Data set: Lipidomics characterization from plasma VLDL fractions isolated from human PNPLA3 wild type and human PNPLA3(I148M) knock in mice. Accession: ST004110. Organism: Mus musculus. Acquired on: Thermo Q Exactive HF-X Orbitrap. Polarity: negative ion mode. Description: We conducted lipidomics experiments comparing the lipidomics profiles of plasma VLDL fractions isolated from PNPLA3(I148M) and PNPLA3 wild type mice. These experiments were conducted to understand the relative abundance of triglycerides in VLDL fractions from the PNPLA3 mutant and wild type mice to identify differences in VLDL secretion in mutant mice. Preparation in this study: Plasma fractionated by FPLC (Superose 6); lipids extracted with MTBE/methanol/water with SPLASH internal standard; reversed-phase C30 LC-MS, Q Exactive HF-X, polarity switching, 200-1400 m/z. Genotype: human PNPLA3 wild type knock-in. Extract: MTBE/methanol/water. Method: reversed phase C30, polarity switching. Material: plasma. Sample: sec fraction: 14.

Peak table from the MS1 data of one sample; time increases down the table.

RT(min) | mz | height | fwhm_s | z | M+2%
8.82 | 590.8982 | 6.9e4 | 17 | - | -
8.82 | 212.9649 | 6.4e4 | 10 | - | -
8.83 | 242.1765 | 8.7e4 | 19 | - | -
8.83 | 540.9240 | 7.2e4 | 30 | - | -
8.85 | 248.8307 | 9.4e4 | 31 | - | -
8.85 | 244.1138 | 8.6e4 | 5 | - | -
8.85 | 229.0081 | 8.1e4 | 9 | - | -
8.86 | 735.5820 | 7.3e4 | 6 | - | -
8.86 | 638.8130 | 6.5e4 | 10 | - | -
8.87 | 840.9456 | 6.4e4 | 8 | - | -
8.92 | 219.0983 | 7.4e4 | 16 | - | -
8.93 | 249.9638 | 7.3e4 | 7 | - | -
8.93 | 492.8560 | 6.4e4 | 12 | - | -
8.95 | 838.9486 | 5.9e4 | 5 | - | -
8.96 | 249.1193 | 1.0e5 | 19 | - | -
8.98 | 245.9888 | 6.1e4 | 8 | - | -
8.99 | 466.9450 | 8.3e4 | 14 | - | -
9.01 | 208.0725 | 8.7e4 | 28 | - | -
9.02 | 299.0980 | 8.7e4 | 45 | - | -
9.02 | 658.8202 | 7.9e4 | 8 | - | -
9.02 | 590.8984 | 5.9e4 | 5 | - | -
9.02 | 556.8706 | 5.4e4 | 11 | - | -
9.04 | 230.0414 | 7.1e4 | 14 | - | -
9.04 | 668.8424 | 5.2e4 | 17 | - | -
9.05 | 735.5817 | 6.2e4 | 7 | - | -
9.11 | 236.9297 | 8.9e4 | 56 | - | -
9.13 | 642.8069 | 8.4e4 | 33 | - | -
9.13 | 548.8823 | 5.0e4 | 7 | - | -
9.13 | 602.8537 | 4.8e4 | 10 | - | -
9.14 | 248.8266 | 8.8e4 | 12 | - | -
9.14 | 838.9493 | 7.3e4 | 9 | - | -
9.14 | 396.8917 | 6.0e4 | 12 | - | -
9.15 | 343.1241 | 7.2e4 | 9 | - | -
9.17 | 304.9141 | 6.2e4 | 5 | - | -
9.18 | 248.7303 | 1.3e5 | 40 | - | -
9.18 | 249.2139 | 1.1e5 | 7 | - | -
9.18 | 359.1081 | 7.4e4 | 47 | - | -
9.18 | 688.9570 | 5.5e4 | 6 | - | -
9.18 | 638.8130 | 4.8e4 | 10 | - | -
9.20 | 346.9975 | 9.3e4 | 35 | - | -
9.20 | 658.8200 | 7.2e4 | 8 | - | -
9.21 | 610.8426 | 9.7e4 | 16 | - | -
9.21 | 311.1690 | 7.3e4 | 23 | - | -
9.21 | 330.1121 | 7.1e4 | 15 | - | -
9.21 | 372.1275 | 5.8e4 | 17 | - | -
9.23 | 325.1844 | 1.0e5 | 37 | - | -
9.23 | 652.8287 | 9.7e4 | 51 | - | -
9.23 | 466.9448 | 7.2e4 | 15 | - | -
9.24 | 219.0984 | 6.7e4 | 10 | - | -
9.24 | 212.9649 | 6.5e4 | 19 | - | -
9.24 | 236.1058 | 6.2e4 | 7 | - | -
9.24 | 514.9214 | 5.7e4 | 7 | - | -
9.27 | 253.1449 | 6.9e4 | 10 | - | -
9.27 | 245.9889 | 6.3e4 | 12 | - | -
9.29 | 242.1764 | 9.3e4 | 22 | - | -
9.29 | 403.0932 | 6.3e4 | 14 | - | -
9.29 | 506.8714 | 5.0e4 | 7 | - | -
9.30 | 248.9368 | 1.5e5 | 4 | - | -
9.30 | 243.0605 | 9.0e4 | 76 | - | -
9.30 | 249.1199 | 7.3e4 | 5 | - | -
9.30 | 590.8980 | 6.8e4 | 13 | - | -
9.32 | 500.9067 | 7.6e4 | 7 | - | -
9.33 | 224.9255 | 1.3e5 | 52 | - | -
9.33 | 304.9144 | 9.6e4 | 11 | - | -
9.33 | 484.9548 | 8.0e4 | 20 | - | -
9.33 | 458.8948 | 7.8e4 | 26 | - | -
9.33 | 227.0280 | 6.2e4 | 12 | - | -
9.35 | 640.8098 | 6.9e4 | 11 | - | -
9.39 | 602.8538 | 7.4e4 | 12 | - | -
9.39 | 230.0414 | 6.5e4 | 19 | - | -
9.39 | 735.5824 | 6.2e4 | 5 | - | -
9.41 | 550.9450 | 9.0e4 | 50 | - | -
9.42 | 301.5245 | 5.8e4 | 9 | - | -
9.44 | 249.1171 | 9.1e4 | 4 | - | -
9.45 | 249.9639 | 7.8e4 | 9 | - | -
9.46 | 353.9547 | 7.3e4 | 35 | - | -
9.48 | 294.9537 | 7.9e4 | 19 | - | -
9.49 | 236.9298 | 9.0e4 | 19 | - | -
9.49 | 582.8822 | 5.6e4 | 10 | - | -
9.51 | 550.8810 | 8.7e4 | 24 | - | -
9.51 | 414.9851 | 6.9e4 | 9 | - | -
9.52 | 248.9372 | 1.5e5 | 8 | - | -
9.54 | 249.9638 | 9.1e4 | 4 | - | -
9.55 | 248.8302 | 9.5e4 | 24 | - | -
9.55 | 500.9066 | 7.4e4 | 9 | - | -
9.55 | 227.0280 | 5.4e4 | 6 | - | -
9.57 | 403.0932 | 7.4e4 | 11 | - | -
9.57 | 376.0678 | 4.9e4 | 6 | - | -
9.58 | 372.1275 | 7.2e4 | 22 | - | -
9.58 | 237.0758 | 6.7e4 | 12 | - | -
9.58 | 267.0680 | 6.6e4 | 4 | - | -
9.58 | 514.9209 | 6.4e4 | 16 | - | -
9.61 | 624.8593 | 9.8e4 | 43 | - | -
9.61 | 325.1844 | 9.3e4 | 22 | - | -
9.61 | 212.9648 | 8.2e4 | 27 | - | -
9.61 | 299.0980 | 7.7e4 | 19 | - | -
9.63 | 482.9577 | 9.7e4 | 65 | - | -
9.63 | 250.9804 | 7.5e4 | 15 | - | -
9.63 | 658.8200 | 6.2e4 | 11 | - | -
9.64 | 330.1118 | 8.8e4 | 19 | - | -
